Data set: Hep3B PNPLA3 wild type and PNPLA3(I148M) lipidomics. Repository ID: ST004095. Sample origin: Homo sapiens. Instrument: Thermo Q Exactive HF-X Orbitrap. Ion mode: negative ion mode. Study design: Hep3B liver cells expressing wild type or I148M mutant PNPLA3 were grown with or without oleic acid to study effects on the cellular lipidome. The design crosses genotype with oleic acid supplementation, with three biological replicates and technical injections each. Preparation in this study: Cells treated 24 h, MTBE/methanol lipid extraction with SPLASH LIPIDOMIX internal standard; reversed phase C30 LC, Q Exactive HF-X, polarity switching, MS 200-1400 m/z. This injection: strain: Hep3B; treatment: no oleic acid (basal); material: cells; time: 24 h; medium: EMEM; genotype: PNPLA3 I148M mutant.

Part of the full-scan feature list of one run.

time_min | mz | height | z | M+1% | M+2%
12.60 | 797.9234 | 2.4e5 | - | - | -
12.60 | 811.3124 | 2.2e5 | - | - | -
12.60 | 919.5612 | 2.0e5 | - | - | -
12.62 | 859.5303 | 2.9e5 | - | - | -
12.62 | 822.5672 | 2.4e5 | - | - | -
12.63 | 812.2842 | 3.1e5 | - | - | -
12.63 | 1577.1404 | 2.8e5 | 1 | 69 | -
12.63 | 772.5956 | 2.8e5 | - | - | -
12.63 | 823.6564 | 1.6e5 | - | - | -
12.64 | 467.4466 | 1.8e5 | - | - | -
12.66 | 940.5505 | 2.8e5 | 1 | 66 | -
12.66 | 649.5142 | 2.5e5 | - | - | -
12.66 | 1659.1616 | 2.2e5 | - | - | -
12.66 | 425.4000 | 1.7e5 | - | - | -
12.66 | 837.6126 | 1.6e5 | - | - | -
12.66 | 302.8334 | 1.5e5 | - | - | -
12.67 | 888.5376 | 2.4e5 | - | - | -
12.67 | 248.9729 | 1.5e5 | - | - | -
12.69 | 869.6072 | 1.4e5 | - | - | -
12.69 | 207.6481 | 1.4e5 | - | - | -
12.70 | 652.5146 | 1.9e5 | - | - | -
12.72 | 830.1596 | 2.0e5 | 3 | 184 | -
12.72 | 1658.1549 | 1.9e5 | - | - | -
12.72 | 772.5778 | 1.2e5 | - | - | -
12.73 | 883.6173 | 1.8e5 | - | - | -
12.75 | 838.5970 | 1.1e5 | - | - | -
12.76 | 716.8855 | 1.5e5 | - | - | -
12.76 | 831.0425 | 1.5e5 | - | - | -
12.76 | 724.5310 | 1.3e5 | - | - | -
12.76 | 281.2489 | 9.6e4 | - | - | -
12.77 | 846.4802 | 2.7e5 | - | - | -
12.77 | 1434.0539 | 2.7e5 | 1 | 83 | -
12.77 | 1571.1071 | 1.7e5 | - | - | -
12.77 | 206.9723 | 1.1e5 | - | - | -
12.79 | 1640.1862 | 2.0e5 | 1 | 94 | -
12.79 | 722.1487 | 1.7e5 | - | - | -
12.79 | 710.9666 | 1.7e5 | - | - | -
12.79 | 852.4993 | 1.2e5 | - | - | -
12.81 | 830.1441 | 1.3e5 | - | - | -
12.82 | 214.1346 | 1.1e5 | - | - | -
12.82 | 831.0231 | 9.3e4 | - | - | -
12.83 | 1075.8825 | 1.7e5 | - | - | -
12.85 | 736.6800 | 3.0e5 | - | - | -
12.85 | 748.4705 | 2.8e5 | - | - | -
12.85 | 878.5135 | 2.5e5 | - | - | -
12.85 | 1570.1035 | 2.0e5 | - | - | -
12.85 | 737.6689 | 1.5e5 | - | - | -
12.85 | 239.0594 | 8.6e4 | - | - | -
12.87 | 1614.1651 | 2.6e5 | 1 | 94 | -
12.87 | 467.4467 | 1.6e5 | - | - | -
12.88 | 582.5294 | 2.5e5 | - | - | -
12.88 | 804.9869 | 2.0e5 | - | - | -
12.88 | 827.5650 | 1.8e5 | - | - | -
12.89 | 852.5760 | 1.9e5 | - | - | -
12.91 | 1173.2916 | 2.4e5 | - | - | -
12.91 | 1484.0697 | 1.8e5 | - | - | -
12.91 | 1555.1401 | 1.7e5 | - | - | -
12.92 | 923.5832 | 3.2e5 | - | - | -
12.92 | 860.5430 | 2.3e5 | - | - | -
12.92 | 249.9779 | 1.4e5 | - | - | -
12.94 | 1044.8575 | 2.6e5 | - | - | -
12.94 | 473.2826 | 1.6e5 | - | - | -
12.95 | 766.7147 | 2.5e5 | - | - | -
12.95 | 1485.0722 | 1.9e5 | - | - | -
12.95 | 737.5335 | 1.9e5 | - | - | -
12.95 | 302.8303 | 1.8e5 | - | - | -
12.95 | 834.4813 | 1.7e5 | - | - | -
12.97 | 747.6168 | 2.6e5 | - | - | -
12.97 | 829.5363 | 1.8e5 | - | - | -
12.98 | 1045.8578 | 2.3e5 | - | - | -
12.98 | 325.1842 | 2.1e5 | - | - | -
12.98 | 1549.1230 | 1.5e5 | - | - | -
13.00 | 303.2326 | 2.0e5 | - | - | -
13.00 | 701.5129 | 1.8e5 | - | - | -
13.01 | 881.5273 | 2.8e5 | - | - | -
13.01 | 915.5933 | 2.5e5 | - | - | -
13.02 | 731.6211 | 2.3e5 | - | - | -
13.02 | 701.5843 | 2.0e5 | - | - | -
13.02 | 664.5149 | 1.9e5 | - | - | -
13.02 | 710.6500 | 1.8e5 | - | - | -
13.02 | 1582.0967 | 1.6e5 | - | - | -
13.05 | 214.1346 | 1.6e5 | - | - | -
13.07 | 829.5802 | 1.7e5 | - | - | -
13.07 | 481.3322 | 1.5e5 | - | - | -
13.07 | 784.5113 | 1.5e5 | - | - | -
13.07 | 857.5327 | 1.3e5 | - | - | -
13.07 | 859.6176 | 1.3e5 | - | - | -
13.07 | 1548.1197 | 1.3e5 | - | - | -
13.07 | 743.5968 | 8.5e4 | - | - | -
13.08 | 777.6112 | 2.8e5 | - | - | -
13.08 | 843.5387 | 1.3e5 | - | - | -
13.08 | 1583.1010 | 1.1e5 | - | - | -
13.08 | 821.5667 | 9.7e4 | - | - | -
13.08 | 236.1051 | 8.0e4 | - | - | -
13.08 | 219.8782 | 7.0e4 | - | - | -
13.10 | 1327.8103 | 2.7e5 | 1 | 91 | -
13.10 | 440.4189 | 7.3e4 | - | - | -
13.10 | 201.1444 | 5.5e4 | - | - | -
13.11 | 786.5287 | 9.3e4 | - | - | -
13.11 | 1140.7256 | 8.0e4 | - | - | -
13.11 | 242.1758 | 5.0e4 | - | - | -
13.13 | 874.5707 | 1.4e5 | - | - | -
13.13 | 778.6173 | 1.3e5 | - | - | -
13.13 | 704.5233 | 1.3e5 | - | - | -
13.13 | 804.4882 | 1.2e5 | - | - | -
13.13 | 537.5253 | 6.0e4 | - | - | -
13.13 | 748.6173 | 5.1e4 | - | - | -
13.14 | 760.5152 | 1.2e5 | 1 | 53 | -
13.14 | 1590.1671 | 9.7e4 | - | - | -
13.14 | 1575.1383 | 8.1e4 | - | - | -
13.14 | 844.5930 | 7.3e4 | - | - | -
13.14 | 295.2279 | 6.2e4 | - | - | -
13.16 | 940.5503 | 1.4e5 | 1 | 57 | -
13.16 | 830.6649 | 1.2e5 | - | - | -
13.16 | 294.1793 | 6.8e4 | - | - | -
13.16 | 935.5395 | 5.8e4 | - | - | -
13.16 | 297.2432 | 5.2e4 | - | - | -
13.17 | 834.6006 | 1.2e5 | - | - | -
13.17 | 1511.0901 | 8.1e4 | 1 | 98 | -
13.17 | 1596.1169 | 7.5e4 | - | - | -
13.17 | 944.5725 | 7.3e4 | - | - | -
13.17 | 650.5171 | 6.4e4 | - | - | -
13.17 | 1018.8405 | 5.7e4 | - | - | -
13.17 | 990.5665 | 4.9e4 | - | - | -
13.18 | 960.5512 | 1.4e5 | 1 | 79 | -
13.18 | 830.4999 | 1.3e5 | 1 | 54 | -
13.18 | 1616.1822 | 1.1e5 | 1 | 94 | 60
13.18 | 837.6128 | 6.8e4 | - | - | -
13.18 | 947.5054 | 6.1e4 | - | - | -
13.18 | 879.5950 | 5.8e4 | - | - | -
13.18 | 311.2228 | 5.6e4 | - | - | -
13.20 | 439.4156 | 1.9e5 | - | - | -
13.20 | 1502.1152 | 1.5e5 | - | - | -
13.20 | 748.4709 | 1.2e5 | - | - | -
13.20 | 742.4398 | 8.4e4 | - | - | -
13.20 | 823.6593 | 5.6e4 | - | - | -
13.20 | 299.2593 | 5.2e4 | - | - | -
13.20 | 1571.1082 | 5.0e4 | - | - | -
13.21 | 1528.1317 | 3.0e5 | 1 | 82 | 49
13.21 | 1379.8413 | 2.6e5 | 1 | 92 | 38
13.21 | 830.6851 | 1.3e5 | - | - | -
13.21 | 736.6794 | 1.3e5 | - | - | -
13.21 | 742.1594 | 1.2e5 | 1 | 47 | -
13.21 | 826.5018 | 1.2e5 | - | - | -
13.21 | 967.5696 | 9.8e4 | - | - | -
13.21 | 1532.0852 | 9.7e4 | 1 | 102 | -
13.21 | 737.6709 | 7.4e4 | - | - | -
13.21 | 941.4877 | 6.1e4 | - | - | -
13.21 | 822.5643 | 6.1e4 | - | - | -
13.21 | 271.2280 | 6.0e4 | - | - | -
13.21 | 1509.0726 | 6.0e4 | - | - | -
13.21 | 749.4898 | 5.3e4 | - | - | -
13.21 | 894.4889 | 5.0e4 | - | - | -
13.21 | 207.8990 | 3.7e4 | - | - | -
13.23 | 1486.0841 | 2.0e5 | 1 | 118 | 49
13.23 | 742.8995 | 1.2e5 | 1 | 52 | -
13.23 | 207.6481 | 5.2e4 | - | - | -
13.23 | 482.3357 | 5.1e4 | - | - | -
13.24 | 1192.7560 | 2.2e5 | 1 | 65 | 33
13.24 | 1503.1186 | 1.4e5 | 1 | 59 | -
13.24 | 946.5011 | 1.1e5 | - | - | -
13.24 | 751.5472 | 9.2e4 | - | - | -
13.24 | 1597.1207 | 6.9e4 | - | - | -
13.24 | 798.5289 | 4.6e4 | - | - | -
13.24 | 858.5339 | 4.6e4 | - | - | -
13.24 | 207.6531 | 4.6e4 | - | - | -
13.24 | 727.6011 | 4.1e4 | - | - | -
13.26 | 853.6440 | 1.5e5 | - | - | -
13.26 | 940.4856 | 1.3e5 | - | - | -
13.26 | 869.6099 | 6.3e4 | - | - | -
13.26 | 827.5131 | 6.2e4 | - | - | -
13.26 | 1008.4729 | 5.5e4 | - | - | -
13.26 | 462.3228 | 4.2e4 | - | - | -
13.26 | 918.5555 | 3.7e4 | - | - | -
13.27 | 839.5635 | 2.6e5 | 1 | 75 | -
13.27 | 846.5492 | 8.0e4 | - | - | -
13.27 | 581.1384 | 4.3e4 | - | - | -
13.27 | 215.1286 | 3.6e4 | - | - | -
13.29 | 915.5990 | 1.6e5 | 1 | 49 | -
13.29 | 901.5850 | 1.0e5 | - | - | -
13.29 | 847.5846 | 7.5e4 | - | - | -
13.29 | 1480.8905 | 7.0e4 | 1 | 133 | -
13.29 | 812.5855 | 6.2e4 | - | - | -
13.29 | 914.5524 | 5.9e4 | - | - | -
13.29 | 426.4036 | 4.5e4 | - | - | -
13.29 | 724.5306 | 4.4e4 | - | - | -
13.30 | 777.5579 | 2.6e5 | - | - | -
13.30 | 966.5662 | 2.1e5 | - | - | -
13.30 | 801.5713 | 1.4e5 | - | - | -
13.30 | 843.5947 | 1.2e5 | - | - | -
13.30 | 1034.5531 | 1.0e5 | 1 | 46 | -
13.30 | 800.5598 | 6.8e4 | - | - | -
13.30 | 888.5410 | 5.4e4 | - | - | -
13.30 | 825.6346 | 5.2e4 | - | - | -
13.30 | 839.6057 | 4.1e4 | - | - | -
13.30 | 748.5703 | 4.0e4 | - | - | -
13.30 | 830.1350 | 3.5e4 | - | - | -
13.32 | 957.5695 | 1.3e5 | 1 | 52 | -
13.32 | 1028.5379 | 7.0e4 | - | - | -
13.32 | 622.5415 | 4.9e4 | - | - | -
